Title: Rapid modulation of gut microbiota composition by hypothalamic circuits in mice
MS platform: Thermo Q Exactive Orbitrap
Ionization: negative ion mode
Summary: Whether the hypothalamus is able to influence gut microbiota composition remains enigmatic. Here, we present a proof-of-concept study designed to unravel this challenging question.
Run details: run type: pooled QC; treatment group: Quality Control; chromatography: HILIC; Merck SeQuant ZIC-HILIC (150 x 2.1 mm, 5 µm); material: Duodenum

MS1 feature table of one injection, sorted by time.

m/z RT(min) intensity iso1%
132.0314 27.44 6.7e4 -
125.0369 27.44 6.3e4 -
365.8319 27.44 5.5e4 -
316.9106 27.44 4.1e4 -
173.0576 27.44 3.8e4 -
136.0164 27.44 3.8e4 -
160.0415 27.44 3.5e4 -
188.9338 27.44 3.5e4 -
157.8731 27.44 3.4e4 -
127.0527 27.44 3.3e4 -
235.9539 27.49 3.9e5 -
182.9810 27.49 1.9e5 -
166.8341 27.49 1.8e5 -
186.8649 27.49 1.3e5 -
187.8531 27.49 7.9e4 -
194.1042 27.49 7.4e4 -
132.0679 27.49 5.0e4 -
90.9955 27.55 1.5e5 -
63.9926 27.55 1.1e5 -
401.8989 27.55 1.0e5 -
159.0786 27.55 9.7e4 -
82.9466 27.55 6.2e4 -
320.8420 27.55 5.7e4 -
349.8581 27.55 5.7e4 -
185.0940 27.55 5.2e4 -
192.0676 27.55 5.1e4 -
265.9116 27.55 4.5e4 -
173.0941 27.55 3.4e4 -
144.9786 27.55 3.4e4 -
134.0508 27.55 3.3e4 -
139.0161 27.55 3.3e4 -
131.0475 27.55 2.3e4 -
68.9958 27.60 6.7e5 -
158.8478 27.60 4.0e5 -
182.8976 27.60 5.5e4 -
138.8614 27.60 4.7e4 -
280.8542 27.60 4.4e4 -
155.0475 27.60 4.1e4 -
266.9248 27.60 4.1e4 -
336.8161 27.60 3.8e4 -
243.0097 27.60 3.6e4 -
125.0257 27.60 3.4e4 -
325.2388 27.60 3.4e4 -
210.8432 27.60 3.2e4 -
94.9726 27.65 5.4e4 -
91.0280 27.71 3.1e5 -
172.8688 27.71 8.7e4 -
124.0416 27.71 5.2e4 -
157.9719 27.71 2.4e4 -
291.8990 27.76 8.0e4 -
307.8732 27.76 5.4e4 -
91.0209 27.76 5.3e4 -
363.8349 27.76 5.2e4 -
236.9537 27.76 4.9e4 -
184.8953 27.76 3.7e4 -
247.9888 27.76 2.4e4 -
147.0059 27.76 2.4e4 -
332.8952 27.82 1.2e5 -
222.8303 27.82 6.6e4 -
61.9862 27.82 6.4e4 -
220.9272 27.82 6.4e4 -
322.8390 27.82 6.3e4 -
338.8131 27.82 5.6e4 -
182.9218 27.82 5.3e4 -
229.9375 27.82 4.5e4 -
156.0676 27.82 4.2e4 -
115.0162 27.82 3.8e4 -
214.8751 27.82 3.3e4 -
191.1085 27.87 2.4e4 -
206.9224 27.92 1.6e5 -
220.8736 27.92 7.0e4 -
278.8571 27.92 6.2e4 -
295.8199 27.92 4.4e4 -
195.9632 27.92 3.8e4 -
214.9541 27.92 3.7e4 -
249.9423 27.92 3.0e4 -
376.8769 27.92 2.9e4 -
231.9320 27.98 8.0e5 -
231.9438 27.98 7.4e5 -
68.9958 27.98 7.3e5 -
248.9219 27.98 6.6e5 -
316.9213 27.98 2.8e5 -
182.9827 27.98 2.6e5 -
289.9020 27.98 2.2e5 -
452.3018 27.98 1.8e5 33
262.8830 27.98 1.2e5 -
264.8801 27.98 9.4e4 -
305.8761 27.98 8.3e4 -
183.0051 27.98 8.2e4 -
313.0984 27.98 6.2e4 -
401.2915 27.98 4.2e4 -
147.9714 27.98 3.9e4 -
139.0162 27.98 3.7e4 -
188.9502 27.98 3.7e4 -
295.2279 27.98 2.9e4 -
133.0155 28.03 9.7e5 -
259.8159 28.03 3.0e5 -
147.9642 28.03 1.1e5 -
417.8730 28.03 6.6e4 -
119.9500 28.03 4.9e4 -
261.8130 28.03 4.9e4 -
187.8729 28.03 4.6e4 -
154.9992 28.03 4.1e4 -
304.2365 28.03 3.4e4 -
180.0675 28.03 3.4e4 -
101.9819 28.03 3.3e4 -
143.0725 28.03 3.1e4 -
153.9011 28.03 3.1e4 -
145.9510 28.09 6.6e4 -
205.8403 28.09 5.3e4 -
92.0351 28.09 4.5e4 -
160.9165 28.09 3.0e4 -
91.0278 28.14 2.6e5 -
90.9817 28.14 2.5e5 -
159.8463 28.14 8.1e4 -
235.8646 28.14 8.1e4 -
237.8615 28.14 7.4e4 -
146.9624 28.14 7.3e4 -
403.3068 28.14 5.5e4 -
154.9294 28.14 5.2e4 -
146.9193 28.14 2.3e4 -
208.9351 28.19 2.4e5 -
161.8436 28.19 1.8e5 -
210.9321 28.19 1.1e5 -
92.0107 28.19 6.4e4 -
390.8539 28.19 6.1e4 -
193.8548 28.19 4.3e4 -
127.0526 28.19 4.1e4 -
311.7936 28.19 3.0e4 -
269.0880 28.19 2.9e4 -
325.2385 28.19 2.4e4 -
68.9958 28.24 7.9e5 -
91.0125 28.24 5.6e4 -
152.9971 28.24 5.2e4 -
246.9273 28.24 5.2e4 -
187.8730 28.24 5.0e4 -
129.9376 28.24 3.5e4 -
193.8164 28.24 3.5e4 -
253.8351 28.24 3.0e4 -
90.9808 28.30 3.1e5 -
181.9482 28.30 8.2e4 -
268.9015 28.30 2.8e4 -
135.0520 28.35 3.2e4 -
293.8228 28.35 3.1e4 -
172.0988 28.35 2.9e4 -
279.9607 28.41 2.6e4 -
159.9663 28.46 6.5e4 -
113.0257 28.46 5.2e4 -
112.9902 28.46 4.6e4 -
160.8363 28.46 3.9e4 -
327.0948 28.46 3.2e4 -
91.0284 28.51 2.2e5 -
146.9744 28.51 8.4e4 -
156.0062 28.51 7.0e4 -
228.0110 28.51 2.9e4 -
98.0257 28.51 2.8e4 -
182.9978 28.57 2.6e5 -
249.9219 28.57 7.4e4 -
61.9904 28.57 5.9e4 -
201.8027 28.57 5.6e4 -
262.9374 28.57 4.0e4 -
236.9538 28.57 3.0e4 -
191.1083 28.57 2.4e4 -
90.9812 28.62 2.5e5 -
247.9174 28.62 1.2e5 -
256.8220 28.62 7.1e4 -
138.0321 28.62 6.2e4 -
140.0002 28.62 3.1e4 -
197.0231 28.62 2.8e4 -
216.8813 28.67 1.1e5 -
90.9901 28.67 5.3e4 -
177.9140 28.67 3.9e4 -
117.9300 28.67 3.4e4 -
304.2364 28.67 3.2e4 -
110.9867 28.67 2.5e4 -
182.9781 28.73 1.3e5 -
137.9192 28.73 1.2e5 -
183.0052 28.73 1.0e5 -
202.9298 28.73 4.4e4 -
255.0291 28.73 3.9e4 -
365.8321 28.73 3.4e4 -
266.9248 28.73 3.2e4 -
251.8384 28.73 3.1e4 -
237.9505 28.73 2.4e4 -
201.9979 28.73 2.3e4 -
132.8691 28.78 6.3e5 -
182.9808 28.78 2.5e5 -
295.8200 28.78 3.8e4 -
113.0564 28.78 3.5e4 -
210.8432 28.78 3.2e4 -
295.2278 28.78 2.6e4 -
91.0281 28.83 2.4e5 -
146.9610 28.83 7.6e4 -
144.0466 28.83 4.2e4 -
160.0415 28.83 3.7e4 -
222.8963 28.83 3.6e4 -
325.2386 28.83 3.6e4 -
187.9350 28.83 3.5e4 -
182.9253 28.83 3.1e4 -
62.0013 28.83 2.8e4 -
233.9305 28.83 2.6e4 -
140.0114 28.89 6.1e4 -
123.0214 28.89 3.6e4 -
238.0207 28.89 3.1e4 -
127.9406 28.89 3.0e4 -
68.9958 28.94 8.6e5 -
182.9973 28.94 2.9e5 -
199.8057 28.94 1.9e5 -
183.0549 28.94 6.3e4 -
91.9909 28.94 5.6e4 -
134.9770 28.94 2.8e4 -
157.8730 28.94 2.4e4 -
69.0094 28.99 8.5e4 -
61.9864 28.99 8.3e4 -
137.0004 28.99 4.3e4 -
121.0419 28.99 4.2e4 -
115.0413 28.99 3.0e4 -
199.8875 28.99 3.0e4 -
183.0011 29.05 8.2e4 -
182.9227 29.05 6.2e4 -
124.9853 29.10 5.1e5 -
307.8732 29.10 4.0e4 -
400.2791 29.10 3.9e4 -
90.9815 29.16 2.1e5 -
183.0052 29.16 1.1e5 -
117.0571 29.16 3.3e4 -
68.0142 29.16 2.3e4 -
417.8728 29.21 3.8e4 -
113.0006 29.26 9.1e4 -
289.0677 29.26 3.2e4 -
780.4409 29.26 2.9e4 -
185.0574 29.26 2.5e4 -
137.0004 29.31 4.6e4 -
201.1254 29.37 4.1e4 -
293.1772 29.37 4.0e4 -
94.0121 29.37 3.8e4 -
316.9111 29.37 2.7e4 -
182.9592 29.37 2.5e4 -
338.8129 29.37 2.4e4 -
132.8691 29.42 6.3e5 -
219.0149 29.42 4.2e4 -
183.0109 29.42 2.5e4 -
91.0277 29.47 2.0e5 -
182.9718 29.47 4.0e4 -
213.9115 29.47 2.9e4 -
127.0050 29.47 2.8e4 -
197.0439 29.47 2.6e4 -
115.9220 29.47 2.6e4 -
174.0420 29.47 2.4e4 -
91.0073 29.53 7.7e5 6
128.9343 29.53 6.5e5 -
182.9820 29.53 4.1e5 -
100.0048 29.53 3.6e4 -
124.0416 29.53 3.3e4 -
514.2834 29.53 3.0e4 -
307.8730 29.53 2.5e4 -
222.8964 29.58 4.4e4 -
194.9895 29.58 2.9e4 -
182.9656 29.63 2.3e4 -
68.9958 29.69 9.3e5 -
228.9022 29.69 4.5e4 -
228.0110 29.69 3.4e4 -
188.0107 29.69 2.8e4 -
183.0052 29.74 1.1e5 -
112.9912 29.74 6.2e4 -
146.9613 29.74 5.1e4 -
84.0096 29.79 9.7e4 -
124.0086 29.79 3.5e4 -
164.9950 29.79 3.1e4 -
182.9817 29.85 4.1e5 -
121.9526 29.85 3.3e4 -
208.8455 29.90 2.2e4 -
68.9958 30.01 9.6e5 -
116.9084 30.01 7.1e4 -
185.0573 30.01 3.3e4 -
199.0381 30.01 2.8e4 -
83.0255 30.06 4.1e5 -
91.0286 30.12 1.1e5 -
182.9732 30.12 5.4e4 -
191.1083 30.12 3.6e4 -
215.0331 30.12 3.4e4 -
167.0473 30.12 2.9e4 -
120.9292 30.12 2.5e4 -
144.0466 30.12 2.4e4 -
97.0053 30.12 2.3e4 -
143.0362 30.17 2.9e4 -
101.9820 30.17 2.7e4 -
183.0553 30.22 7.0e4 -
453.2854 30.22 2.6e4 -
172.9586 30.22 2.5e4 -
66.0097 30.28 4.0e5 -
91.0277 30.28 1.7e5 -
69.0095 30.28 7.9e4 -
140.9874 30.28 7.8e4 -
450.2859 30.28 3.3e4 -
82.0302 30.28 2.5e4 -
155.0110 30.33 2.7e4 -
110.9866 30.33 2.6e4 -
99.9268 30.33 2.6e4 -
133.9966 30.33 2.3e4 -
94.9259 30.38 5.5e5 -
182.9245 30.38 5.1e4 -
127.0526 30.44 3.4e4 -
112.8973 30.44 2.9e4 -
329.9222 30.44 2.4e4 -
132.8691 30.49 6.2e5 -
91.0270 30.49 1.3e5 -
112.9914 30.49 6.7e4 -
99.0096 30.49 3.9e4 -
187.0623 30.49 3.3e4 -
113.9846 30.49 2.3e4 -
66.0097 30.55 4.2e5 -
176.8442 30.55 3.1e4 -
177.9140 30.55 2.5e4 -
350.1256 30.55 2.4e4 -
128.9343 30.60 7.8e5 -
138.0321 30.60 1.1e5 -
134.8959 30.60 1.0e5 -
204.9740 30.60 3.6e4 -
174.9789 30.60 3.5e4 -
200.9321 30.60 3.0e4 -
94.9726 30.60 2.5e4 -
146.9610 30.66 5.4e4 -
104.0363 30.66 3.4e4 -
183.0105 30.66 3.0e4 -
154.9198 30.66 2.5e4 -
201.0778 30.66 2.3e4 -
183.0575 30.71 5.2e4 -
164.8921 30.71 2.8e4 -
177.0422 30.71 2.4e4 -
132.8691 30.76 7.6e5 -
83.0255 30.76 4.6e5 -
140.0114 30.76 6.1e4 -
137.0004 30.76 5.9e4 -
191.0205 30.76 4.0e4 -
94.0166 30.76 3.0e4 -
280.8540 30.76 2.4e4 -
182.9625 30.76 2.4e4 -
293.1777 30.82 4.1e4 -
186.0426 30.82 3.2e4 -
144.0466 30.82 2.6e4 -
121.9454 30.87 9.1e5 -
82.9724 30.87 5.3e5 -
70.9462 30.87 1.5e5 -
154.0270 30.87 4.8e4 -
172.9424 30.87 3.9e4 -
69.0095 30.93 9.7e4 -
119.9872 30.93 3.2e4 -
162.9137 30.93 2.3e4 -
298.1567 30.93 2.2e4 -
83.0255 30.98 4.5e5 -
133.9967 30.98 2.4e4 -
68.9936 31.04 5.8e4 -
90.9894 31.04 4.1e4 -
121.0420 31.04 2.9e4 -
132.8691 31.09 7.9e5 -
138.0321 31.09 1.3e5 -
121.9526 31.09 2.7e4 -
202.9579 31.09 2.4e4 -
183.0006 31.14 1.3e5 -
171.8327 31.14 3.4e4 -
453.2858 31.14 2.7e4 -
227.9507 31.14 2.3e4 -
90.9816 31.20 1.6e5 -
91.0271 31.20 1.4e5 -
97.0053 31.20 2.4e4 -
201.8025 31.25 3.5e4 -
144.0314 31.25 3.3e4 -
99.0096 31.25 2.7e4 -
208.9859 31.25 2.6e4 -
130.0886 31.25 2.5e4 -
211.0365 31.31 3.5e4 -
213.9115 31.31 2.8e4 -
115.0414 31.31 2.8e4 -
232.0021 31.31 2.7e4 -
331.9191 31.31 2.7e4 -
325.2388 31.31 2.6e4 -
137.9063 31.31 2.5e4 -
205.0370 31.31 2.4e4 -
169.0882 31.31 2.3e4 -
251.8384 31.36 3.7e4 -
134.9771 31.36 3.0e4 -
123.9358 31.36 2.6e4 -
66.0097 31.41 4.3e5 -
146.9731 31.41 5.2e4 -
129.9375 31.41 3.4e4 -
177.0425 31.41 2.7e4 -
121.9454 31.47 9.2e5 -
183.0053 31.47 1.5e5 -
229.0131 31.47 5.7e4 -
150.0020 31.52 4.4e4 -
193.0876 31.52 2.8e4 -
187.0265 31.52 2.6e4 -
132.9931 31.57 8.2e5 -
87.0036 31.57 2.7e4 -
113.0258 31.57 2.7e4 -
195.9770 31.57 2.4e4 -
146.9730 31.63 5.5e4 -
200.0323 31.63 3.1e4 -
182.9828 31.68 4.1e5 -
